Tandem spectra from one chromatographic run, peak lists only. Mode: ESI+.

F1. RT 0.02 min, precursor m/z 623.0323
{"masses": [540.0051, 623.0328, 477.9895, 558.0170, 393.9698, 475.9960, 455.9886, 415.9727, 413.9763, 331.9547, 541.0085, 351.9565, 289.9439, 457.9858, 395.9673, 291.9377, 559.0165, 290.9262, 477.9068, 353.9557, 373.9641, 287.9478],
 "heights": [100, 95, 43, 32, 24, 22, 21, 16, 14, 13, 12, 8, 7, 6, 6, 6, 5, 5, 5, 5, 4, 4]}

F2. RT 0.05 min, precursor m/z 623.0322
{"masses": [540.0059, 623.0323, 477.9897, 558.0144, 393.9711, 475.9906, 455.9868, 415.9707, 413.9773, 541.0094, 331.9532, 351.9581, 457.9832, 289.9419, 333.9468, 559.0257, 329.9569, 269.9380, 478.9884, 373.9668, 353.9518, 602.0186],
 "heights": [100, 86, 35, 33, 21, 21, 20, 12, 11, 11, 11, 8, 8, 7, 5, 5, 5, 5, 5, 5, 5, 5]}

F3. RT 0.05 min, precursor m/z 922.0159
{"masses": [922.0085, 677.9951, 301.1422],
 "heights": [100, 7, 5]}

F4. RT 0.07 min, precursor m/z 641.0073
{"masses": [602.0328, 603.0295, 517.9966, 601.9664, 357.0281],
 "heights": [100, 35, 32, 22, 21]}

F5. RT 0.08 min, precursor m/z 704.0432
{"masses": [644.0001, 645.0117, 643.9312, 602.0267, 644.9407, 601.9294, 448.9984, 512.8652],
 "heights": [100, 23, 16, 13, 7, 6, 6, 5]}

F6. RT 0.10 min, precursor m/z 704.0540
{"masses": [644.0104, 645.0143, 643.9355, 602.0263, 603.0079, 601.9251, 257.0472, 585.7106],
 "heights": [100, 15, 15, 9, 5, 5, 5, 5]}

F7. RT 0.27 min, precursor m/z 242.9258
{"masses": [241.1527, 226.1202, 224.1421, 212.1093, 227.1319, 183.1049, 196.1020, 212.1399, 198.1291, 210.1291, 228.1020, 199.0947, 182.0923, 128.1042, 225.1071, 241.0937, 211.1334, 148.1106, 170.0815, 213.1180, 150.0908, 167.1182],
 "heights": [100, 37, 23, 16, 12, 10, 10, 8, 8, 8, 7, 6, 5, 4, 4, 4, 4, 4, 4, 4, 4, 4]}

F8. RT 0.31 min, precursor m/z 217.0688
{"masses": [198.1277, 186.0923, 168.0809, 199.1309, 172.0799, 158.0989, 170.0968, 182.0967, 156.0833, 173.0834, 215.1271, 187.0851, 169.0894, 183.1000, 171.1039, 145.0905, 149.9480, 172.1117, 200.1062, 98.0624, 170.0529, 147.0546],
 "heights": [100, 41, 33, 23, 18, 12, 11, 9, 8, 7, 7, 5, 5, 5, 5, 5, 4, 4, 4, 4, 4, 4]}

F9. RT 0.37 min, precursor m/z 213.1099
{"masses": [197.1204, 168.0737, 198.1229, 199.1086, 109.0844, 196.1159, 108.0324, 170.0965, 205.1074, 121.0669, 198.0690, 185.0967, 113.0416],
 "heights": [100, 53, 38, 32, 28, 27, 27, 20, 19, 19, 19, 18, 18]}

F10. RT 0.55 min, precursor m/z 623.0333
{"masses": [540.0062, 623.0317, 477.9904, 558.0182, 393.9707, 475.9936, 455.9908, 415.9709, 413.9762, 331.9557, 541.0080, 351.9581, 289.9456, 457.9787, 329.9568, 269.9330, 333.9516, 353.9589, 395.9627, 478.9844, 287.9464, 290.9247],
 "heights": [100, 93, 45, 41, 27, 26, 25, 15, 15, 15, 13, 11, 9, 8, 7, 6, 6, 5, 5, 5, 5, 5]}

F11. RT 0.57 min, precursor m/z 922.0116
{"masses": [922.0172, 213.1162, 300.0551, 236.9724, 239.0579, 280.0206, 567.9943, 555.9204, 342.1463, 295.9983, 537.0085],
 "heights": [100, 14, 7, 6, 6, 6, 6, 6, 6, 5, 5]}

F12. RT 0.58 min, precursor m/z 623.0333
{"masses": [540.0073, 623.0317, 558.0156, 477.9880, 393.9710, 455.9881, 475.9942, 331.9539, 415.9720, 413.9736, 541.0037, 351.9606, 289.9428, 457.9840, 291.9354, 329.9556, 559.0192, 395.9711, 290.9260, 287.9489, 333.9493, 373.9662],
 "heights": [100, 84, 35, 34, 25, 23, 20, 14, 14, 12, 11, 11, 9, 9, 7, 7, 6, 5, 5, 5, 5, 5]}

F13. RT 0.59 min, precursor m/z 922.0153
{"masses": [922.0081, 280.0078, 213.1151, 729.9971, 280.0451, 513.0847, 165.0860, 398.9782, 592.8920],
 "heights": [100, 18, 11, 7, 7, 6, 6, 6, 5]}

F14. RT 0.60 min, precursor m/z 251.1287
{"masses": [224.1443, 120.0814, 210.1223, 225.1425, 133.0793, 226.1619, 129.0587, 157.0039, 161.0511],
 "heights": [100, 19, 17, 15, 11, 10, 10, 8, 8]}

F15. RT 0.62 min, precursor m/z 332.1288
{"masses": [250.1600, 332.1296, 236.1435, 251.1620, 237.1531, 235.1351, 250.1095, 234.1228, 224.1463, 238.0959, 225.1543, 268.1639, 202.9485, 223.0550, 212.0649, 268.1359, 155.0465, 277.9866, 182.0984, 145.1049, 280.1937, 214.0797],
 "heights": [100, 74, 37, 21, 11, 8, 6, 6, 5, 4, 4, 4, 4, 4, 4, 4, 4, 4, 4, 3, 3, 3]}

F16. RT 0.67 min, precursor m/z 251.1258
{"masses": [224.1423, 225.1532, 210.1378, 236.1449, 221.1009, 126.0734, 234.1284, 171.0977, 232.1339, 99.0425, 212.1441, 208.1099, 238.1607, 186.1005],
 "heights": [100, 21, 18, 11, 11, 10, 10, 10, 10, 9, 9, 9, 9, 8]}

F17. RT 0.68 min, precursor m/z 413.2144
{"masses": [213.1090, 250.1578, 223.0921, 225.1059, 211.0986, 195.1012, 226.1138, 242.1165, 214.1129, 241.0763, 213.0502, 123.0472, 251.1703, 222.0873, 211.0571, 213.0119, 224.0962, 286.1269, 162.0916, 107.0705],
 "heights": [100, 35, 33, 29, 22, 20, 8, 8, 7, 6, 6, 5, 5, 5, 5, 4, 4, 4, 4, 4]}

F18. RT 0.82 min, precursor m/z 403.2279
{"masses": [213.1088, 211.0974, 214.1127, 195.1011, 196.1079, 209.0777],
 "heights": [100, 12, 10, 10, 3, 3]}

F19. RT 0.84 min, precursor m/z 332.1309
{"masses": [332.1283, 250.1586, 236.1433, 251.1626, 235.1309, 234.1300, 268.1656, 205.0668, 179.0843, 107.0413, 224.1476, 174.1354, 251.0998, 284.9986, 222.1180, 300.1304, 163.0535, 186.9591],
 "heights": [100, 97, 53, 32, 17, 9, 7, 6, 5, 5, 5, 4, 4, 4, 4, 4, 4, 4]}

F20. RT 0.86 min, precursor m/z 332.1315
{"masses": [250.1569, 332.1274, 236.1408, 251.1573, 234.1377, 237.1361, 250.0952, 224.1492, 206.0871, 257.0627, 180.9744, 268.1521, 250.0708, 177.0082, 303.0912, 149.0618, 315.1420, 191.0299, 238.1267],
 "heights": [100, 67, 38, 18, 9, 7, 6, 5, 5, 5, 5, 5, 4, 4, 4, 4, 4, 4, 3]}

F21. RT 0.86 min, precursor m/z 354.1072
{"masses": [250.1598, 251.1527, 225.1130, 236.1499, 183.0745, 104.1060, 354.1122, 195.0920, 265.0374, 176.0794, 231.9076, 304.1513, 296.1205, 302.0964, 272.1714, 221.1247, 235.1313, 153.0905],
 "heights": [100, 24, 11, 8, 8, 8, 8, 8, 7, 7, 6, 6, 6, 6, 6, 5, 5, 5]}

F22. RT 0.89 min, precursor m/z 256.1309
{"masses": [224.1457, 254.1888, 256.1340, 224.1235, 225.1418, 254.1497, 196.1101, 210.1322, 161.1129, 182.0956, 212.0955, 238.1770, 145.0744, 212.1519, 131.0806, 148.1166, 151.8445, 150.9463, 163.1120, 229.0996, 191.0815, 213.1428],
 "heights": [100, 92, 48, 46, 42, 22, 13, 12, 12, 8, 8, 7, 7, 6, 6, 6, 5, 5, 5, 5, 5, 5]}

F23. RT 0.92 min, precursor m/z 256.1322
{"masses": [254.1877, 224.1440, 256.1322, 225.1452, 226.1548, 134.1004, 197.0825, 101.0665, 196.1094, 148.1032, 224.0903, 238.1672, 184.0723, 111.0835, 195.0974, 197.0194, 106.0598, 184.1081, 137.0728, 125.0800, 224.0137, 156.0798],
 "heights": [100, 68, 34, 15, 9, 8, 7, 7, 6, 6, 6, 6, 6, 6, 6, 6, 6, 6, 6, 5, 5, 5]}

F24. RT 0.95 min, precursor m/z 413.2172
{"masses": [213.1104, 225.1101, 223.0904, 250.1636, 195.1036, 214.1151, 226.1141, 211.0990, 275.0749, 218.0222, 261.9958, 278.0318, 254.1374, 376.1582, 227.1085, 260.0616, 184.0634, 241.1016],
 "heights": [100, 35, 29, 20, 12, 10, 10, 7, 4, 4, 4, 4, 3, 3, 3, 3, 3, 3]}

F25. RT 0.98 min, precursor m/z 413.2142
{"masses": [213.1093, 195.1005, 225.1089, 223.0948, 213.0621, 250.1603, 214.1066, 223.0641, 224.1026, 211.0704, 182.0620, 211.0972, 245.0159, 214.0056, 184.0708, 251.1681, 169.1317, 240.1095, 349.1014, 136.0642, 251.1197, 285.9691],
 "heights": [100, 37, 32, 22, 10, 9, 8, 6, 6, 5, 5, 5, 4, 4, 4, 4, 4, 4, 4, 4, 4, 4]}

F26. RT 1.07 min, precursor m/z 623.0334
{"masses": [540.0038, 623.0307, 477.9882, 558.0170, 475.9932, 393.9666, 455.9881, 413.9760, 415.9736, 331.9511, 541.0087, 289.9445, 351.9650, 287.9483, 457.9863, 559.0191, 373.9647, 269.9373, 290.9289, 353.9551, 352.9480, 333.9503],
 "heights": [100, 97, 39, 33, 24, 24, 23, 16, 13, 12, 10, 8, 8, 7, 7, 7, 7, 6, 6, 5, 5, 5]}

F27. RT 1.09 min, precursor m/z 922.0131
{"masses": [922.0088, 213.1140, 223.0847, 116.1102, 286.0556, 297.1762, 789.4891, 284.9874, 304.9222, 598.0820, 649.9679, 677.9931],
 "heights": [100, 15, 6, 6, 5, 5, 5, 5, 5, 5, 5, 5]}

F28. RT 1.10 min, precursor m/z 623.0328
{"masses": [540.0079, 623.0319, 477.9879, 558.0151, 393.9700, 475.9913, 415.9713, 455.9849, 413.9752, 541.0101, 331.9540, 289.9428, 351.9597, 287.9461, 457.9842, 559.0202, 353.9605, 291.9361, 290.9283, 373.9641, 395.9687, 416.9634],
 "heights": [100, 91, 39, 30, 28, 27, 16, 16, 14, 12, 10, 10, 9, 7, 7, 6, 5, 5, 5, 4, 4, 4]}

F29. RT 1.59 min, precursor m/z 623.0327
{"masses": [540.0063, 623.0315, 477.9894, 558.0174, 475.9940, 455.9913, 393.9719, 415.9723, 331.9542, 541.0068, 413.9778, 351.9555, 289.9427, 457.9836, 478.9771, 395.9658, 353.9584, 416.9588, 274.9332, 290.9240, 349.9648, 329.9559],
 "heights": [100, 89, 37, 34, 26, 24, 24, 15, 14, 14, 11, 9, 7, 6, 5, 5, 5, 4, 4, 4, 4, 4]}

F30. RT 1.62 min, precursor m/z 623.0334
{"masses": [623.0312, 540.0057, 477.9876, 558.0197, 393.9712, 475.9935, 455.9884, 413.9783, 541.0079, 415.9723, 331.9518, 351.9590, 289.9437, 457.9823, 478.9867, 269.9383, 391.9742, 291.9386, 290.9271, 287.9505, 395.9682, 329.9539],
 "heights": [100, 97, 41, 36, 24, 24, 23, 18, 16, 14, 14, 11, 9, 6, 6, 6, 6, 5, 5, 5, 5, 5]}

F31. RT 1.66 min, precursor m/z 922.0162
{"masses": [922.0147, 223.0897, 301.0618, 542.9396, 252.0783, 255.0402],
 "heights": [100, 11, 8, 4, 4, 4]}

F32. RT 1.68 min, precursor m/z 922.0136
{"masses": [922.0184, 223.0970, 301.0793, 334.0698, 565.9838, 380.9886],
 "heights": [100, 23, 7, 5, 4, 4]}

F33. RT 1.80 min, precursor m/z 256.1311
{"masses": [256.1344, 196.1111, 254.1980, 212.1015, 212.1514, 213.1075, 166.0797, 175.0370, 197.1242, 213.1343, 110.1110, 195.0965, 198.0788, 182.0924, 229.0869, 134.0993, 161.0157, 147.0650],
 "heights": [100, 16, 11, 8, 8, 8, 7, 7, 7, 7, 6, 6, 6, 5, 5, 5, 5, 5]}

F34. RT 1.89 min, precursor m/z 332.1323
{"masses": [250.1571, 236.1425, 332.1335, 251.1602, 224.1310, 237.1436, 257.0744, 234.1229, 149.1329, 195.0475, 164.0195, 215.0674, 250.0595, 182.0670, 239.0701],
 "heights": [100, 71, 57, 11, 8, 8, 8, 7, 6, 6, 5, 5, 5, 4, 4]}

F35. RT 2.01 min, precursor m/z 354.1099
{"masses": [250.1584, 251.1620, 235.1414, 236.1404, 252.1661, 152.1060, 170.0123, 188.0665, 179.0254, 234.0844, 289.0771],
 "heights": [100, 18, 14, 11, 9, 6, 6, 5, 5, 5, 5]}

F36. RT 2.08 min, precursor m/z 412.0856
{"masses": [250.1618, 251.1637, 412.0852, 250.0950, 223.0952, 247.0745, 140.0676, 211.0982, 113.1025, 364.3056, 179.0444, 285.1224, 140.9846, 177.0601, 251.0898, 267.1258],
 "heights": [100, 25, 21, 8, 8, 5, 4, 4, 4, 4, 4, 4, 4, 4, 3, 3]}

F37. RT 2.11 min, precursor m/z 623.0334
{"masses": [540.0056, 623.0329, 477.9897, 558.0181, 475.9962, 455.9829, 393.9714, 415.9741, 413.9776, 541.0060, 331.9532, 351.9594, 289.9431, 287.9478, 353.9569, 125.9914, 291.9414, 457.9839, 269.9357, 478.9889, 373.9609, 559.0136],
 "heights": [100, 86, 37, 29, 23, 22, 20, 17, 17, 13, 12, 12, 8, 8, 6, 6, 6, 6, 6, 5, 5, 5]}

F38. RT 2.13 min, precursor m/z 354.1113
{"masses": [250.1590, 251.1666, 234.1112, 354.1116, 236.1441, 120.0447, 237.1235, 220.0266],
 "heights": [100, 24, 9, 9, 6, 6, 5, 5]}

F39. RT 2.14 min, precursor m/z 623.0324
{"masses": [540.0064, 623.0334, 477.9891, 558.0173, 393.9713, 475.9927, 455.9885, 413.9768, 415.9706, 541.0076, 331.9532, 351.9583, 287.9454, 289.9394, 457.9842, 478.9960, 125.9909, 353.9561, 329.9586, 373.9638, 269.9350, 290.9276],
 "heights": [100, 79, 37, 31, 24, 23, 19, 18, 14, 10, 10, 10, 6, 6, 5, 5, 5, 5, 5, 5, 4, 4]}

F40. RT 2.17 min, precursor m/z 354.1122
{"masses": [250.1611, 354.1157, 251.1635, 234.1285, 236.1344, 195.1216, 223.1036, 251.1179, 209.0720, 237.1253, 134.0959, 206.0991, 299.0669, 316.2019],
 "heights": [100, 18, 15, 12, 6, 5, 4, 4, 3, 3, 3, 3, 3, 3]}

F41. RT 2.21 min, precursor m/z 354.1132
{"masses": [250.1589, 251.1581, 354.1134, 250.0824, 250.1044, 236.1421, 176.0634, 237.1589, 234.1276, 194.0887, 149.0278, 219.0424, 252.1608, 252.2081, 123.0651, 153.9960, 277.1499],
 "heights": [100, 20, 19, 6, 6, 6, 4, 4, 4, 4, 4, 4, 3, 3, 3, 3, 3]}

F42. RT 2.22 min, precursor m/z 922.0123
{"masses": [921.9990, 297.1670, 790.0074, 279.1464, 301.0674, 602.0356, 285.1011, 678.0207, 677.9780, 208.9787, 104.1103],
 "heights": [100, 13, 6, 5, 5, 4, 4, 4, 4, 4, 4]}

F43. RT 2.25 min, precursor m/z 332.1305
{"masses": [250.1585, 332.1322, 236.1425, 251.1609, 237.1428, 235.1360, 224.1457, 222.1257, 220.1068, 174.1251, 268.1820, 112.0542, 158.1016, 234.1240, 269.1599, 304.1139, 125.0904, 220.0732, 245.0588],
 "heights": [100, 97, 50, 21, 12, 9, 7, 7, 6, 6, 5, 4, 4, 4, 4, 3, 3, 3, 3]}

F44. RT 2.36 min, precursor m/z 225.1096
{"masses": [212.1080, 225.1067, 213.1075, 206.1004, 184.1114, 223.0784, 110.0583, 123.0829, 97.1055, 181.0796, 107.0506, 115.0060, 193.0506, 105.0708, 211.1327, 211.0992, 152.9917, 198.0982],
 "heights": [100, 86, 41, 29, 26, 26, 23, 23, 22, 22, 21, 21, 20, 20, 19, 18, 17, 17]}

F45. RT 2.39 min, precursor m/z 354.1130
{"masses": [250.1576, 354.1155, 251.1661, 235.1398, 236.1498, 234.1178, 279.1572, 236.1264],
 "heights": [100, 25, 16, 7, 6, 5, 4, 3]}

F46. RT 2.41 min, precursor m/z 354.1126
{"masses": [250.1582, 354.1088, 251.1631, 236.1432, 235.1381],
 "heights": [100, 18, 18, 4, 3]}

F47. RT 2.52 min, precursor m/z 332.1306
{"masses": [250.1587, 332.1303, 236.1431, 251.1637, 237.1472, 235.1350, 234.1286, 221.1195, 224.1478],
 "heights": [100, 79, 58, 22, 10, 6, 5, 4, 4]}

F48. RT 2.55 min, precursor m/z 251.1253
{"masses": [251.1263, 224.1449, 176.1079, 96.0851, 174.0929, 120.0846, 105.0773, 207.0798, 117.0718, 163.1109, 149.0939, 167.9960, 99.0421, 167.0174, 240.0951],
 "heights": [100, 10, 5, 4, 4, 4, 4, 4, 4, 3, 3, 3, 3, 3, 3]}

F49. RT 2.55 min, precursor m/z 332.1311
{"masses": [250.1586, 332.1301, 236.1424, 251.1639, 237.1456, 235.1346, 234.1291, 224.1416, 268.1654],
 "heights": [100, 97, 54, 17, 12, 6, 6, 5, 3]}

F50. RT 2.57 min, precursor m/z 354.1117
{"masses": [250.1596, 251.1631, 354.1123, 236.1404, 234.1249, 252.1684, 235.1323],
 "heights": [100, 23, 19, 5, 4, 3, 3]}

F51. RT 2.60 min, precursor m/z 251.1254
{"masses": [251.1252, 224.1446, 173.0848, 145.0580, 147.0840, 95.0528, 103.0316, 176.0919, 106.0646, 207.0834, 133.0781, 172.0878, 177.0847, 117.0587, 140.0736, 135.0759, 218.0804, 156.0981, 191.1194, 192.1102, 136.0885, 175.0737],
 "heights": [100, 12, 6, 5, 4, 4, 3, 3, 3, 3, 3, 3, 3, 3, 3, 3, 3, 3, 3, 3, 3, 3]}

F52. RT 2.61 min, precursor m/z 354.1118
{"masses": [250.1583, 251.1592, 354.1132, 236.1428, 234.1277, 235.1356],
 "heights": [100, 19, 15, 5, 5, 4]}

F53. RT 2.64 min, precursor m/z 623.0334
{"masses": [540.0063, 623.0335, 477.9891, 558.0165, 455.9867, 393.9714, 475.9952, 331.9525, 541.0078, 415.9774, 413.9779, 351.9647, 457.9809, 557.9543, 289.9451, 333.9502, 478.9804, 269.9362, 290.9297, 353.9609, 354.1137, 395.9734],
 "heights": [100, 99, 38, 31, 22, 19, 19, 14, 14, 13, 12, 11, 8, 7, 7, 6, 6, 6, 6, 5, 5, 5]}

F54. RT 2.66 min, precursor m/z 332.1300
{"masses": [250.1589, 332.1298, 236.1429, 251.1614, 237.1471, 235.1367, 234.1268, 224.1386, 222.1261],
 "heights": [100, 87, 58, 22, 9, 6, 5, 4, 4]}

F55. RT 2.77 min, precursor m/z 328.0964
{"masses": [224.1434, 225.1491, 328.0980, 226.1531, 250.1610, 210.1278],
 "heights": [100, 23, 14, 4, 3, 3]}

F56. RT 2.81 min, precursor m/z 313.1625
{"masses": [250.1573, 311.1439, 251.1571, 234.1300, 313.1650, 123.0334, 133.0982, 125.1000, 99.0438, 201.1307, 95.0771, 235.1411, 248.1565, 119.0966, 142.0879, 236.1432, 222.0853, 203.1014, 255.1435, 149.0999, 221.0296, 171.0955],
 "heights": [100, 22, 20, 10, 9, 8, 7, 7, 6, 6, 6, 6, 6, 6, 5, 5, 5, 5, 5, 5, 4, 4]}

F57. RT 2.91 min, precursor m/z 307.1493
{"masses": [224.1417, 307.1514, 225.1501, 289.1387, 305.1404, 247.0927, 211.1314, 275.1368, 271.1288, 216.0512, 290.1469, 305.0836, 251.1296, 291.1507, 229.0910, 165.0574, 218.0860, 161.0961, 225.0404, 230.1249, 144.0818, 103.0478],
 "heights": [100, 45, 31, 30, 10, 6, 5, 5, 5, 5, 5, 5, 5, 4, 4, 4, 4, 4, 4, 4, 4, 4]}

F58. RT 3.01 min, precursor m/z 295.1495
{"masses": [295.1516, 277.1392, 213.1509, 109.0676, 252.1409, 198.1296, 293.1682, 187.0774, 147.0828, 250.1528, 293.1300, 171.1201, 111.0838, 199.1348, 136.0701, 237.1381, 197.1239, 198.0929, 159.0798, 279.1627, 219.1348, 235.1275],
 "heights": [100, 12, 11, 8, 7, 7, 7, 7, 7, 6, 5, 5, 5, 5, 4, 4, 4, 4, 4, 4, 4, 4]}

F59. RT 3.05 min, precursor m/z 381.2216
{"masses": [381.2209, 363.2242, 379.1814, 135.0832, 120.0822, 348.1975, 142.0752, 241.0756, 363.1780, 147.0837, 251.1220, 265.1391, 201.0681, 253.0956, 223.1082, 229.1015, 107.0905, 214.1331, 223.1268, 285.0987, 323.1300, 365.1651],
 "heights": [100, 10, 7, 6, 5, 5, 5, 4, 4, 4, 4, 4, 4, 4, 4, 4, 4, 4, 3, 3, 3, 3]}

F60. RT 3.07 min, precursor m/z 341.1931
{"masses": [341.1895, 323.1834, 309.1696, 339.1768, 307.1468, 159.1203, 291.1541, 324.1833, 145.0979, 149.0952, 309.1125, 291.1106, 310.1400, 133.1039, 182.0969, 147.1039, 99.0437, 201.1350, 321.1742, 247.1592, 236.1478, 249.1573],
 "heights": [100, 45, 37, 23, 13, 12, 12, 9, 7, 7, 7, 7, 6, 6, 6, 5, 5, 5, 5, 5, 5, 5]}

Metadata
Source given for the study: animalia
Instrument: maXis
Preparation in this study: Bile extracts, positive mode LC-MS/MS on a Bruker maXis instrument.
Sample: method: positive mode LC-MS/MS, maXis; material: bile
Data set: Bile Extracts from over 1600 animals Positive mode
